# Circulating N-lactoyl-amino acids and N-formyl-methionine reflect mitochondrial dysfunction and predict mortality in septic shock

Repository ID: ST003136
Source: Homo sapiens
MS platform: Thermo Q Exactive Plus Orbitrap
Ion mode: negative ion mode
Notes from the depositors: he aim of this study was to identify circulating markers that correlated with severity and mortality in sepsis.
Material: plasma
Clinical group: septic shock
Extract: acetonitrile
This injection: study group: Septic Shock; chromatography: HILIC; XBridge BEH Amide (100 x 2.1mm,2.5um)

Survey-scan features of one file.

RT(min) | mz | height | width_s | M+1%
3.77 | 347.187 | 2.6e5 | 6 | -
3.77 | 307.052 | 2.5e5 | 5 | -
3.77 | 498.064 | 2.4e5 | 5 | -
3.77 | 303.197 | 2.2e5 | 6 | -
3.77 | 232.088 | 2.2e5 | 5 | -
3.77 | 294.994 | 1.5e5 | 11 | -
3.77 | 447.276 | 1.4e5 | 7 | -
3.77 | 495.261 | 1.3e5 | 13 | -
3.77 | 316.660 | 1.2e5 | 11 | -
3.77 | 477.213 | 1.2e5 | 9 | -
3.77 | 573.238 | 1.2e5 | 8 | -
3.77 | 96.960 | 9.5e4 | 11 | -
3.77 | 110.036 | 7.8e4 | 13 | -
3.79 | 390.087 | 4.6e5 | 5 | -
3.79 | 522.261 | 4.5e5 | 6 | -
3.79 | 536.135 | 4.4e5 | 7 | 35
3.79 | 520.140 | 4.4e5 | 6 | -
3.79 | 597.365 | 4.0e5 | 7 | 34
3.79 | 358.671 | 3.7e5 | 6 | -
3.79 | 150.887 | 3.1e5 | 8 | -
3.79 | 381.132 | 3.0e5 | 7 | -
3.79 | 194.906 | 2.9e5 | 5 | -
3.79 | 210.932 | 2.8e5 | 6 | -
3.79 | 217.108 | 2.6e5 | 6 | -
3.79 | 283.069 | 2.6e5 | 5 | -
3.79 | 259.013 | 2.6e5 | 6 | -
3.79 | 137.987 | 2.5e5 | 6 | -
3.79 | 140.986 | 2.4e5 | 9 | -
3.79 | 277.145 | 2.3e5 | 5 | -
3.79 | 524.257 | 1.9e5 | 5 | -
3.79 | 158.021 | 1.9e5 | 9 | -
3.79 | 204.088 | 1.8e5 | 6 | -
3.79 | 158.939 | 1.8e5 | 9 | -
3.79 | 210.843 | 1.8e5 | 7 | -
3.79 | 609.365 | 1.7e5 | 8 | -
3.79 | 162.843 | 1.5e5 | 9 | -
3.79 | 157.087 | 1.5e5 | 26 | -
3.79 | 267.045 | 1.4e5 | 5 | -
3.79 | 164.840 | 1.3e5 | 8 | -
3.79 | 214.997 | 1.1e5 | 17 | -
